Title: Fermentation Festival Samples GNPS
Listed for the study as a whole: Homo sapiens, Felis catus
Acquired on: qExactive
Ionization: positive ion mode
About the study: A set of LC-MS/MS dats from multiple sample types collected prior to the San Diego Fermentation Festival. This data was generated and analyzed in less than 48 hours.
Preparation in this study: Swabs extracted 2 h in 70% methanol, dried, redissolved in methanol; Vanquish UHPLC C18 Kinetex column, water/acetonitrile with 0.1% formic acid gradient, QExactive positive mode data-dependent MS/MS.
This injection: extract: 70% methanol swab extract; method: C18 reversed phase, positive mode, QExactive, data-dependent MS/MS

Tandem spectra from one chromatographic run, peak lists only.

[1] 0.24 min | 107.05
105.0452 Th, 130 | 105.0701 Th, 685 | 107.0493 Th, 1000

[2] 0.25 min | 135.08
105.0703 Th, 105 | 107.0494 Th, 218 | 107.0857 Th, 1000 | 109.0651 Th, 44 | 117.0696 Th, 29 | 119.0608 Th, 10 | 119.0858 Th, 113 | 120.0931 Th, 10 | 135.0803 Th, 282

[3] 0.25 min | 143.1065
101.0594 Th, 68 | 107.0856 Th, 381 | 111.0806 Th, 57 | 115.0757 Th, 54 | 125.0599 Th, 120 | 125.0960 Th, 1000 | 128.0620 Th, 236 | 143.1063 Th, 813

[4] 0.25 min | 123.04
105.0337 Th, 1000 | 105.0702 Th, 90 | 108.0574 Th, 134

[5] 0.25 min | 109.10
107.0493 Th, 57 | 107.0857 Th, 27 | 109.1014 Th, 1000

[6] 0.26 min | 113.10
105.7105 Th, 35 | 109.4112 Th, 36 | 113.0962 Th, 1000

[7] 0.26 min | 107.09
100.1283 Th, 30 | 105.0448 Th, 240 | 105.0701 Th, 1000

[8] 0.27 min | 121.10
103.0546 Th, 271 | 105.0450 Th, 42 | 105.0702 Th, 488 | 119.0857 Th, 87 | 121.1012 Th, 1000

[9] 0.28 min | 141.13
113.0601 Th, 61 | 123.0441 Th, 122 | 123.0801 Th, 383 | 123.1168 Th, 1000 | 141.1275 Th, 417

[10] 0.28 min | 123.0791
105.0334 Th, 341 | 105.0445 Th, 46 | 123.0798 Th, 1000

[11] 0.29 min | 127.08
103.0602 Th, 15 | 109.0289 Th, 35 | 109.0650 Th, 348 | 109.1014 Th, 1000

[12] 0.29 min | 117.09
115.0543 Th, 949 | 117.0910 Th, 1000

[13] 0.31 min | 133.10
105.0701 Th, 1000 | 115.0541 Th, 53 | 131.0853 Th, 30 | 133.1010 Th, 676

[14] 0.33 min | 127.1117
109.0285 Th, 38 | 109.0650 Th, 267 | 109.1014 Th, 1000 | 127.1117 Th, 298

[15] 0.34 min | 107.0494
105.0449 Th, 137 | 105.0700 Th, 639 | 107.0493 Th, 1000

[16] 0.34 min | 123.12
105.0338 Th, 229 | 105.0706 Th, 19 | 108.0577 Th, 26 | 121.1014 Th, 22 | 123.1168 Th, 1000

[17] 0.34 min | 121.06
103.0545 Th, 549 | 105.0449 Th, 170 | 105.0702 Th, 1000 | 119.0855 Th, 201

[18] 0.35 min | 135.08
105.0702 Th, 92 | 107.0494 Th, 160 | 107.0857 Th, 1000 | 109.0648 Th, 42 | 115.0544 Th, 11 | 117.0700 Th, 36 | 119.0858 Th, 78 | 135.0803 Th, 273

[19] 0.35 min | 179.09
105.0337 Th, 51 | 109.1015 Th, 41 | 110.0713 Th, 23 | 119.0852 Th, 25 | 120.0556 Th, 42 | 137.0820 Th, 1000 | 151.0757 Th, 14 | 161.0833 Th, 29 | 161.0958 Th, 57 | 179.0922 Th, 128

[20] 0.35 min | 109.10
107.0493 Th, 19 | 107.0858 Th, 27 | 109.1015 Th, 1000

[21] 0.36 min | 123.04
105.0338 Th, 1000 | 105.0451 Th, 307 | 108.0572 Th, 139

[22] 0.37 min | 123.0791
105.0336 Th, 526 | 108.0569 Th, 108 | 123.0798 Th, 1000

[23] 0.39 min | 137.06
109.0649 Th, 624 | 109.1013 Th, 213 | 119.0492 Th, 130 | 119.0857 Th, 41 | 137.0595 Th, 1000

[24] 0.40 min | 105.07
103.0544 Th, 209 | 105.0701 Th, 1000

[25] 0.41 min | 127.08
109.0291 Th, 28 | 109.0649 Th, 320 | 109.1013 Th, 1000

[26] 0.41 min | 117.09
102.3240 Th, 112 | 115.0545 Th, 810 | 117.0910 Th, 1000

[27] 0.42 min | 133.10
103.0548 Th, 32 | 105.0702 Th, 1000 | 115.0543 Th, 117 | 131.0860 Th, 32 | 133.1011 Th, 830

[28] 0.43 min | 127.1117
100.9901 Th, 21 | 109.0286 Th, 79 | 109.0649 Th, 365 | 109.1014 Th, 1000 | 127.1116 Th, 306

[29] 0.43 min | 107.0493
105.0450 Th, 142 | 105.0701 Th, 656 | 107.0494 Th, 1000

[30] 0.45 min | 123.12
105.0338 Th, 242 | 108.0571 Th, 57 | 123.1169 Th, 1000
